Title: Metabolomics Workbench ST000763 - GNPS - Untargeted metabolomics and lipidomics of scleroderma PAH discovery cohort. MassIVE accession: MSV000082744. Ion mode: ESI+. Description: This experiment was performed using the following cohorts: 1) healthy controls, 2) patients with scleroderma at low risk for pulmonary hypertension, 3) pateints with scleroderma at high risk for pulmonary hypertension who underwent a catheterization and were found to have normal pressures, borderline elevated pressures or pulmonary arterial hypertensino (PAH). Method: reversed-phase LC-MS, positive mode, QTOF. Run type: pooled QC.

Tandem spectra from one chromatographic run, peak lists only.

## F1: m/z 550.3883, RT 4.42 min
No.;m/z;I
1;88.1106;4
2;119.0837;2
3;137.0996;1
4;165.0898;100
5;179.1025;3
6;205.1223;5
7;318.1071;5
8;357.0708;2
9;429.3767;29
10;490.2572;24
11;550.3882;91

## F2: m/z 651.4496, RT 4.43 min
No.;m/z;I
1;125.0218;2
2;130.0241;13
3;184.0729;74
4;185.0771;17
5;198.0878;94
6;219.1750;71
7;220.0833;9
8;243.1652;2
9;261.1111;21
10;416.2522;100
11;524.4455;3
12;556.1037;3
13;591.4335;4
14;606.3068;8
15;634.4230;33
16;634.4568;3
17;649.4276;5

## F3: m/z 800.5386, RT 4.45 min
No.;m/z;I
1;184.0732;17
2;185.0771;1
3;392.2881;1
4;782.5636;100

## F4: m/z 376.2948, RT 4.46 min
No.;m/z;I
1;88.1094;12
2;130.0824;1
3;135.1090;1
4;256.9664;8
5;293.1727;11
6;293.2319;8
7;341.3075;7
8;374.2664;18
9;376.2955;100

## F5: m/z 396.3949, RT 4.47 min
No.;m/z;I
1;59.0636;100
2;88.1120;2
3;154.0249;2
4;211.1307;4
5;321.3079;1
6;338.3402;20
7;351.3507;11
8;379.2455;3
9;379.3431;2
10;396.3939;71

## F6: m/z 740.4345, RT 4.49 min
No.;m/z;I
1;88.1140;12
2;184.0772;1
3;350.3368;1
4;447.1791;1
5;517.2168;1
6;599.4890;1
7;620.3923;1
8;620.4130;1
9;653.3365;12
10;667.3593;2
11;723.3849;1
12;740.4410;100

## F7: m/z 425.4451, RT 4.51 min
No.;m/z;I
1;88.0762;7
2;88.1139;100
3;102.1298;4
4;239.1548;8
5;240.1530;3
6;390.3293;5
7;407.3263;3
8;408.3423;18
9;425.4431;15

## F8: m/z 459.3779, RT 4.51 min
No.;m/z;I
1;69.0480;4
2;207.0975;19
3;305.0278;5
4;305.0488;8
5;305.2447;5
6;376.2060;17
7;459.3844;100

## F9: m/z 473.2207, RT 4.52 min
No.;m/z;I
1;117.0101;2
2;129.0113;1
3;147.0212;12
4;147.1171;4
5;159.0211;2
6;165.0310;5
7;210.9924;4
8;215.0825;1
9;225.0680;1
10;229.0026;6
11;305.0352;5
12;331.0867;1
13;361.0968;12
14;387.1544;1
15;417.1593;100
16;473.2218;44

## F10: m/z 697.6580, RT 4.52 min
No.;m/z;I
1;59.0614;7
2;88.1089;2
3;184.0742;32
4;360.3246;100
5;514.4477;51
6;582.5500;6
7;637.3020;29
8;637.3964;6
9;637.4374;29
10;638.4338;6
11;680.3766;18
12;697.6500;12

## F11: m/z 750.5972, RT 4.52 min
No.;m/z;I
1;129.1003;2
2;146.1551;2
3;184.0698;4
4;343.1499;6
5;360.3148;3
6;392.2934;2
7;413.2654;100
8;609.5185;1
9;644.2994;4
10;677.3317;4
11;690.4050;4
12;750.5895;34

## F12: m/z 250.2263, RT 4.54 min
No.;m/z;I
1;83.0629;1
2;84.0821;4
3;100.1158;3
4;123.0765;3
5;124.0881;36
6;166.1350;48
7;167.1380;7
8;167.1571;6
9;208.1104;17
10;208.1647;6
11;208.1835;44
12;233.1222;2
13;250.2294;100

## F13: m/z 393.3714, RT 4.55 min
No.;m/z;I
1;57.0747;4
2;58.0797;2
3;65.0431;1
4;71.0890;6
5;72.0921;2
6;73.0927;2
7;83.0854;1
8;88.1189;2
9;109.1041;7
10;113.1339;5
11;121.0275;3
12;122.0304;2
13;149.0244;100
14;150.0271;96
15;151.0289;54
16;151.9226;1
17;167.0381;9
18;168.0388;12
19;169.0402;13
20;262.1502;6
21;263.1546;4
22;267.2658;2
23;272.9394;1
24;280.1645;7
25;281.1614;16
26;281.1883;1
27;306.1929;3
28;310.1927;2
29;348.3239;5
30;351.2069;2
31;351.2440;1
32;393.3728;21

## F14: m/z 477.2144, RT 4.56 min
No.;m/z;I
1;57.0730;2
2;147.0210;2
3;147.1164;2
4;159.0808;3
5;187.1114;1
6;193.0412;3
7;197.1348;1
8;205.0417;3
9;213.1637;5
10;215.1432;13
11;223.0526;20
12;227.0827;1
13;241.0625;2
14;243.1744;5
15;271.2053;23
16;277.1382;1
17;279.1157;32
18;281.1313;1
19;287.0233;1
20;297.1230;2
21;305.0343;19
22;335.1778;62
23;343.0853;1
24;361.0972;43
25;417.1597;100
26;477.2194;7

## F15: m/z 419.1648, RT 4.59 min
No.;m/z;I
1;57.0716;2
2;71.0868;6
3;83.0489;1
4;85.1039;5
5;121.0907;1
6;127.1510;4
7;147.1184;4
8;148.1213;2
9;149.0220;24
10;149.1222;2
11;149.1274;1
12;167.0287;1
13;167.0455;2
14;223.0475;2
15;228.9980;4
16;231.0131;1
17;273.2060;2
18;275.1649;5
19;279.1166;1
20;281.1194;6
21;293.1691;6
22;293.1889;2
23;306.0374;1
24;307.0234;3
25;337.1820;4
26;362.0983;3
27;363.0977;3
28;419.1622;100

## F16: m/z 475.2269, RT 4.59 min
No.;m/z;I
1;117.0080;1
2;147.0216;8
3;147.1126;2
4;148.0205;4
5;148.1196;3
6;149.0217;2
7;149.1207;2
8;165.0304;4
9;166.0298;3
10;167.0369;1
11;193.0477;2
12;210.9893;2
13;212.9907;2
14;215.1392;2
15;223.0460;1
16;223.0572;3
17;225.0696;2
18;229.0052;6
19;230.0111;3
20;231.0068;3
21;271.2056;3
22;279.1140;6
23;305.0360;5
24;306.0368;1
25;307.0407;4
26;335.1777;9
27;361.0937;6
28;362.0985;5
29;363.1015;10
30;415.2457;3
31;417.1587;19
32;418.1631;29
33;419.1643;100
34;419.2513;2
35;457.4045;2
36;475.2289;67

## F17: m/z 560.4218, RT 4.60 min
No.;m/z;I
1;88.1126;29
2;417.1475;1
3;515.3490;3
4;560.4218;100

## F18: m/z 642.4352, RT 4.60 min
No.;m/z;I
1;119.0861;7
2;225.0601;1
3;239.2394;3
4;272.2010;1
5;279.1284;1
6;281.1162;1
7;311.2599;1
8;336.1790;2
9;337.1791;3
10;339.1906;1
11;367.2742;1
12;385.2964;7
13;385.3148;1
14;455.1193;2
15;456.1292;4
16;457.1339;2
17;487.3415;4
18;505.3483;14
19;511.1908;4
20;512.1947;10
21;513.2007;8
22;568.2542;6
23;569.2572;13
24;569.2879;2
25;624.3102;1
26;624.3353;3
27;625.3209;100
28;625.4068;45
29;642.4343;29

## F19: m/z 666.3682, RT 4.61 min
No.;m/z;I
1;223.0520;2
2;271.2061;2
3;279.1151;2
4;335.1787;2
5;433.1534;3
6;453.1223;4
7;509.1848;12
8;565.2457;9
9;621.3099;100
10;666.3676;86

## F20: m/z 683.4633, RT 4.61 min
No.;m/z;I
1;223.0522;1
2;271.2025;2
3;272.2087;2
4;279.1161;1
5;280.1190;2
6;335.1776;2
7;336.1821;2
8;337.1801;2
9;453.1216;1
10;454.1204;3
11;455.1297;3
12;500.4447;3
13;509.1852;4
14;510.1889;10
15;511.1927;15
16;566.2474;7
17;567.2527;17
18;621.3080;4
19;622.3129;16
20;623.3159;100
21;624.4355;6
22;662.7887;1

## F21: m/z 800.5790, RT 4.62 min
No.;m/z;I
1;184.0737;23
2;185.0748;2
3;782.5661;100
4;800.5762;68

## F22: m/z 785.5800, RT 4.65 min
No.;m/z;I
1;164.1193;1
2;165.1067;1
3;165.1303;3
4;165.1441;3
5;184.0744;19
6;185.0780;3
7;211.1431;1
8;365.2720;1
9;505.2026;2
10;621.2950;1
11;626.5197;2
12;643.2925;18
13;725.2557;2
14;725.2901;4
15;725.3091;9
16;767.5147;1
17;767.5670;27
18;767.5964;7
19;768.5204;5
20;785.5743;100

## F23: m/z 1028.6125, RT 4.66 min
No.;m/z;I
1;335.1815;1
2;391.2849;2
3;453.1174;1
4;509.1850;5
5;565.2448;8
6;621.3096;100
7;638.3353;35
8;1028.6143;13

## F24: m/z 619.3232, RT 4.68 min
No.;m/z;I
1;431.1306;100
2;502.2961;54

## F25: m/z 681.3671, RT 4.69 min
No.;m/z;I
1;215.1436;2
2;223.0522;5
3;241.1949;1
4;243.1747;1
5;271.2064;6
6;279.1149;7
7;335.1778;10
8;397.0608;2
9;453.1225;11
10;509.1852;38
11;565.2478;36
12;621.3087;100
13;622.3123;2
14;681.3710;6

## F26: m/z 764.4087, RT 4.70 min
No.;m/z;I
1;102.0919;3
2;143.1180;3
3;143.1541;73
4;144.1000;1
5;144.1150;2
6;144.1573;20
7;184.0730;1
8;271.2098;2
9;279.1179;1
10;306.2785;1
11;335.1761;3
12;453.1270;2
13;509.1844;12
14;565.2507;13
15;579.5464;1
16;621.3079;100
17;622.3181;1
18;623.4979;2
19;644.2919;1
20;663.3186;13
21;704.2998;9
22;746.5031;1
23;746.5300;2

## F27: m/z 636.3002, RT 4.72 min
No.;m/z;I
1;119.0893;2
2;201.1236;3
3;265.1044;9
4;281.1019;2
5;297.1315;2
6;321.1678;3
7;337.1532;26
8;453.1203;8
9;477.1475;2
10;509.1804;19
11;514.1824;3
12;565.2358;4
13;589.2823;3
14;619.2906;100
15;619.3264;18
16;619.4130;1
17;621.3089;12
18;621.3259;17
19;636.3052;10

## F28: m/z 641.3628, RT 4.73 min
No.;m/z;I
1;223.0524;1
2;224.0556;1
3;272.2098;1
4;280.1182;1
5;281.1224;1
6;336.1808;1
7;337.1859;1
8;338.1873;1
9;455.1283;3
10;456.1315;3
11;510.1876;2
12;511.1903;10
13;512.1937;15
14;567.2553;5
15;568.2570;14
16;623.3175;3
17;624.3199;100

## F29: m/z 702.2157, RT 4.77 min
No.;m/z;I
1;73.0499;1
2;147.0672;1
3;149.0415;1
4;184.0732;13
5;207.0315;3
6;221.0848;1
7;223.0632;11
8;266.9983;9
9;281.0516;16
10;297.0832;9
11;315.0964;2
12;324.9896;1
13;341.0186;27
14;355.0694;55
15;371.1019;50
16;415.0424;1
17;429.0889;38
18;445.1198;34
19;463.1361;2
20;503.1018;1
21;519.1431;3
22;642.2654;1
23;643.2908;3
24;643.3151;1
25;644.2949;15
26;651.1448;2
27;667.1794;12
28;685.1794;2
29;685.2107;1
30;702.2124;100

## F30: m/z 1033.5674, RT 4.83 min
No.;m/z;I
1;413.2669;63
2;643.2910;58
3;973.5042;1
4;1033.5652;100

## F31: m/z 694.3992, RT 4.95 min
No.;m/z;I
1;74.0985;8
2;253.2542;1
3;369.3562;1
4;407.2650;1
5;579.5331;49
6;621.3196;2
7;677.5016;2
8;694.3957;100

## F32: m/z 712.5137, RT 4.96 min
No.;m/z;I
1;59.0630;2
2;74.0955;1
3;88.1135;11
4;89.1191;1
5;184.0663;1
6;621.3008;5
7;627.4409;1
8;652.2598;1
9;653.4589;2
10;694.3508;2
11;694.3998;1
12;695.4695;1
13;712.5132;100

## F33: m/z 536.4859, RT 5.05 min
No.;m/z;I
1;89.0597;4
2;133.0817;5
3;281.0515;9
4;337.2495;2
5;337.2654;15
6;359.1926;23
7;364.3970;5
8;441.1181;8
9;536.4923;100

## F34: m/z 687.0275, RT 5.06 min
No.;m/z;I
1;86.0936;1
2;124.9967;3
3;184.0732;75
4;185.0779;4
5;280.2629;1
6;474.4771;2
7;475.4652;3
8;492.4681;3
9;493.4703;1
10;514.4568;35
11;514.4861;7
12;515.4668;25
13;638.4498;44
14;638.4935;4
15;639.4639;35
16;639.4911;1
17;640.4808;1
18;657.4985;9
19;675.5433;95
20;676.5446;100
21;677.5443;3
22;687.0324;38

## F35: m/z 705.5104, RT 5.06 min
No.;m/z;I
1;100.1146;12
2;101.1107;45
3;104.1057;12
4;184.0683;76
5;459.7627;26
6;503.2979;11
7;654.4385;6
8;676.4672;25
9;697.5195;61
10;697.5463;100
11;703.2272;26

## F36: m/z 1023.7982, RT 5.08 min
No.;m/z;I
1;184.0729;14
2;262.2580;1
3;514.4349;1
4;514.4592;3
5;518.4785;4
6;518.4956;4
7;519.4971;22
8;537.5031;4
9;638.4452;20
10;675.5469;60
11;676.5406;3
12;681.5812;3
13;697.5237;100
14;698.5203;11
15;699.5405;1
16;843.6017;3
17;1005.6234;2
18;1005.6612;14
19;1005.7191;5
20;1023.7886;24

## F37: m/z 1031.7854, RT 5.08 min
No.;m/z;I
1;198.0899;2
2;474.4640;1
3;664.9677;1
4;694.5167;12
5;694.5529;2
6;697.4996;2
7;697.5361;5
8;698.5128;1
9;698.5359;3
10;837.4931;3
11;1031.7832;100

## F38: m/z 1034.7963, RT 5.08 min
No.;m/z;I
1;413.2711;2
2;514.4612;6
3;638.4453;15
4;643.3060;3
5;644.2832;3
6;697.5210;100
7;698.4991;2
8;698.5323;2
9;714.4930;1
10;1004.6309;1
11;1016.7458;1
12;1034.7902;38

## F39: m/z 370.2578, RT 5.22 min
No.;m/z;I
1;118.9278;2
2;119.0871;3
3;162.9458;50
4;222.0289;4
5;262.2555;23
6;353.3460;22
7;361.2553;25
8;361.2799;6
9;370.2563;100

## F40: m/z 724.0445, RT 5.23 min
No.;m/z;I
1;86.0977;1
2;146.9820;3
3;500.4826;2
4;501.4886;2
5;540.4760;74
6;541.4774;55
7;664.4664;100
8;665.4711;88
9;722.2353;1
10;724.0432;15
